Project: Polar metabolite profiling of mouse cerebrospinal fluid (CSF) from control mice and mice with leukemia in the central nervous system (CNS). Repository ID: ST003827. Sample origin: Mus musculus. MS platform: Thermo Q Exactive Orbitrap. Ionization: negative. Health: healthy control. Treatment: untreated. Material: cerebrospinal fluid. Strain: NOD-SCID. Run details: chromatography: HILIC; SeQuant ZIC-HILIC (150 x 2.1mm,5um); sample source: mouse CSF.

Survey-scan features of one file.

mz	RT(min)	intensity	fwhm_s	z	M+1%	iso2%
89.024	16.60	3.6e6	10	-	-	-
75.009	16.60	1.8e6	21	-	-	-
231.975	16.63	1.1e6	18	1	10	12
94.993	16.66	5.8e5	132	-	-	-
88.988	16.71	1.6e6	39	-	-	-
127.004	16.71	9.9e5	21	1	7	-
120.067	16.74	3.5e6	11	-	-	-
251.016	16.76	4.9e5	18	-	-	-
145.014	16.85	4.0e6	20	-	-	-
120.067	16.85	3.6e6	10	-	-	-
106.996	16.85	3.2e6	19	-	-	-
127.999	16.85	5.6e5	20	-	-	-
80.965	16.87	1.1e6	14	-	-	-
88.004	16.93	1.5e6	14	-	-	-
115.004	16.93	5.5e5	11	-	-	-
137.036	16.98	4.6e5	32	-	-	-
157.012	17.03	6.5e5	24	-	-	-
162.952	17.06	1.3e6	10	-	-	-
182.923	17.06	1.0e6	24	-	-	-
219.969	17.06	1.0e6	22	-	-	-
82.975	17.06	6.0e5	6	-	-	-
180.926	17.09	3.2e6	27	-	-	-
246.898	17.09	2.7e6	21	-	-	-
352.863	17.09	2.2e6	25	-	-	-
220.919	17.09	1.2e6	14	-	-	-
354.860	17.09	7.1e5	21	-	-	-
74.962	17.09	7.0e5	30	-	-	-
188.931	17.09	5.3e5	6	-	-	-
394.853	17.11	6.7e5	21	-	-	-
228.923	17.11	1.7e6	32	-	-	-
168.962	17.11	5.7e5	41	-	-	-
96.988	17.14	4.1e6	13	-	-	-
162.953	17.14	1.4e6	16	-	-	-
498.820	17.14	6.5e5	19	-	-	-
124.972	17.14	6.1e5	43	-	-	-
218.986	17.14	5.3e5	14	-	-	-
286.891	17.17	2.7e6	27	-	-	-
269.928	17.17	1.9e6	32	-	-	-
296.908	17.17	1.9e6	32	-	-	-
392.855	17.17	1.8e6	31	-	-	-
719.266	17.17	1.5e6	25	-	-	-
295.405	17.17	1.3e6	7	-	-	-
458.827	17.17	1.2e6	24	-	-	-
400.841	17.17	1.2e6	32	-	-	-
792.246	17.17	1.2e6	24	-	-	-
548.829	17.17	1.2e6	25	-	-	-
400.847	17.17	1.1e6	28	-	-	-
190.944	17.17	9.7e5	43	-	-	-
156.955	17.17	9.6e5	25	-	-	-
248.895	17.17	9.5e5	14	-	-	-
288.888	17.17	8.8e5	29	-	-	-
294.890	17.17	8.4e5	30	-	-	-
123.971	17.17	8.3e5	46	-	-	-
185.976	17.17	6.7e5	40	-	-	-
268.910	17.17	5.9e5	23	-	-	-
898.710	17.17	5.5e5	17	-	-	-
356.905	17.17	5.3e5	14	-	-	-
613.803	17.19	3.6e6	27	1	39	5
931.697	17.19	2.2e6	24	-	-	-
950.692	17.19	1.8e6	27	-	-	-
228.920	17.19	1.4e6	39	-	-	-
739.262	17.19	1.3e6	25	-	-	-
277.925	17.19	1.2e6	32	-	-	-
772.249	17.19	1.2e6	25	-	-	-
845.230	17.19	1.1e6	22	-	-	-
866.723	17.19	1.1e6	22	-	-	-
707.773	17.19	1.1e6	25	-	-	-
508.835	17.19	1.0e6	28	-	-	-
813.738	17.19	8.1e5	17	-	-	-
601.806	17.19	7.5e5	21	-	-	-
574.821	17.19	7.2e5	22	-	-	-
343.897	17.19	6.1e5	29	-	-	-
454.352	17.19	5.6e5	25	-	-	-
284.958	17.19	5.3e5	3	-	-	-
102.990	17.19	5.1e5	51	-	-	-
401.370	17.22	4.1e6	29	-	-	-
897.709	17.22	4.1e6	24	-	-	-
484.851	17.22	4.0e6	36	1	7	-
560.318	17.22	2.1e6	19	-	-	-
547.828	17.22	1.8e6	31	-	-	-
719.768	17.22	1.7e6	27	-	-	-
162.967	17.22	1.2e6	14	-	-	-
246.943	17.22	1.1e6	5	-	-	-
334.880	17.22	1.0e6	30	-	-	-
294.921	17.22	7.7e5	39	-	-	-
171.960	17.22	6.9e5	38	-	-	-
315.402	17.22	6.8e5	12	-	-	-
103.413	17.22	5.5e5	27	-	-	-
909.714	17.22	4.7e5	24	-	-	-
272.922	17.25	5.0e6	38	-	-	-
844.727	17.25	4.6e6	25	-	-	-
124.002	17.25	3.3e6	29	-	-	-
165.973	17.25	1.3e6	25	-	-	-
590.816	17.25	8.4e5	27	-	-	-
183.984	17.25	8.1e5	25	-	-	-
586.819	17.25	5.6e5	16	-	-	-
527.330	17.25	5.3e5	10	-	-	-
417.895	17.25	4.6e5	14	-	-	-
641.779	17.25	4.5e5	13	1	34	-
163.015	17.25	4.4e5	16	-	-	-
791.744	17.27	5.3e6	25	-	-	-
368.384	17.27	4.1e6	30	2	56	-
164.964	17.27	2.3e6	44	-	-	-
189.943	17.27	1.8e6	43	-	-	-
613.301	17.27	1.7e6	22	-	-	-
970.688	17.27	1.7e6	29	-	-	-
271.938	17.27	1.5e6	17	-	-	-
633.297	17.27	1.4e6	24	-	-	-
760.758	17.27	1.2e6	22	-	-	-
228.944	17.27	1.1e6	41	-	-	-
895.373	17.27	1.1e6	14	-	-	-
789.408	17.27	1.1e6	13	-	-	-
860.052	17.27	1.1e6	21	-	-	-
683.444	17.27	1.1e6	19	-	-	-
377.903	17.27	1.1e6	12	-	-	-
878.214	17.27	9.7e5	25	-	-	-
873.384	17.27	9.5e5	14	-	-	-
334.918	17.27	8.0e5	36	-	-	-
248.013	17.27	6.9e5	12	-	-	-
389.878	17.27	6.8e5	16	-	-	-
91.638	17.27	6.3e5	29	-	-	-
225.969	17.27	6.0e5	9	-	-	-
260.952	17.27	4.5e5	5	-	-	-
100.989	17.27	4.5e5	6	-	-	-
579.812	17.29	5.1e6	24	-	-	-
348.388	17.29	4.2e6	30	2	58	-
686.281	17.29	1.4e6	24	2	70	-
643.799	17.29	4.6e5	15	-	-	-
314.900	17.30	5.2e6	30	1	7	-
877.713	17.30	3.9e6	24	-	-	-
453.851	17.30	3.8e6	27	-	-	-
190.955	17.30	3.7e6	44	-	-	-
296.920	17.30	3.1e6	38	-	-	-
362.892	17.30	2.9e6	35	1	7	-
402.885	17.30	2.1e6	35	-	-	-
468.856	17.30	1.9e6	28	-	-	-
666.283	17.30	1.5e6	27	2	85	-
692.786	17.30	1.3e6	27	-	-	-
100.002	17.30	1.1e6	29	-	-	-
772.751	17.30	9.3e5	29	-	-	-
91.639	17.30	9.2e5	27	-	-	-
161.976	17.30	8.7e5	22	-	-	-
230.948	17.30	8.7e5	9	-	-	-
580.313	17.30	8.3e5	10	-	-	-
845.731	17.30	7.6e5	19	-	-	-
749.766	17.30	7.4e5	14	-	-	-
696.777	17.30	6.7e5	13	-	-	-
257.982	17.30	6.3e5	8	-	-	-
855.731	17.30	5.3e5	25	-	-	-
652.792	17.32	5.5e6	30	1	10	38
480.854	17.32	4.8e6	33	-	-	-
229.935	17.32	4.4e6	41	-	-	-
526.829	17.32	3.2e6	23	-	-	-
758.758	17.32	3.2e6	27	-	-	-
864.723	17.32	2.7e6	27	-	-	-
442.866	17.32	2.0e6	30	1	4	-
826.734	17.32	1.8e6	25	-	-	-
205.966	17.32	1.6e6	24	-	-	-
311.930	17.32	1.5e6	15	-	-	-
162.967	17.32	1.2e6	17	-	-	-
270.929	17.32	1.2e6	35	-	-	-
99.009	17.32	1.1e6	8	-	-	-
633.798	17.32	1.1e6	19	-	-	-
838.062	17.32	1.0e6	22	-	-	-
134.973	17.32	9.9e5	46	-	-	-
378.887	17.32	9.9e5	33	-	-	-
387.879	17.32	8.2e5	10	-	-	-
188.956	17.32	6.3e5	46	-	-	-
376.908	17.32	4.8e5	27	-	-	-
79.865	17.32	4.7e5	29	-	-	-
245.959	17.32	4.5e5	19	-	-	-
96.988	17.35	5.2e6	10	-	-	-
908.712	17.35	4.2e6	27	-	-	-
825.231	17.35	1.1e6	21	-	-	-
754.086	17.35	1.1e6	21	-	-	-
932.699	17.35	9.2e5	29	-	-	-
898.211	17.35	9.1e5	27	-	-	-
111.009	17.35	8.2e5	44	-	-	-
508.851	17.35	5.5e5	21	-	-	-
825.733	17.38	3.0e6	29	-	-	-
802.746	17.38	2.0e6	25	-	-	-
162.953	17.38	1.3e6	21	-	-	-
150.963	17.38	1.2e6	44	-	-	-
732.095	17.38	8.9e5	19	-	-	-
931.195	17.38	8.7e5	17	-	-	-
878.715	17.38	7.6e5	22	-	-	-
825.063	17.38	5.4e5	19	-	-	-
256.927	17.40	3.2e6	42	1	5	-
89.024	17.40	2.5e6	19	-	-	-
983.677	17.40	1.5e6	24	-	-	-
792.746	17.40	8.5e5	22	-	-	-
580.814	17.40	6.3e5	24	-	-	-
270.943	17.40	6.1e5	31	-	-	-
400.891	17.40	4.8e5	8	-	-	-
84.991	17.43	7.7e5	46	-	-	-
230.936	17.46	2.7e6	39	-	-	-
162.967	17.46	1.2e6	17	-	-	-
145.014	17.46	7.8e5	6	-	-	-
335.398	17.48	7.9e5	24	-	-	-
310.935	17.48	5.7e5	17	-	-	-
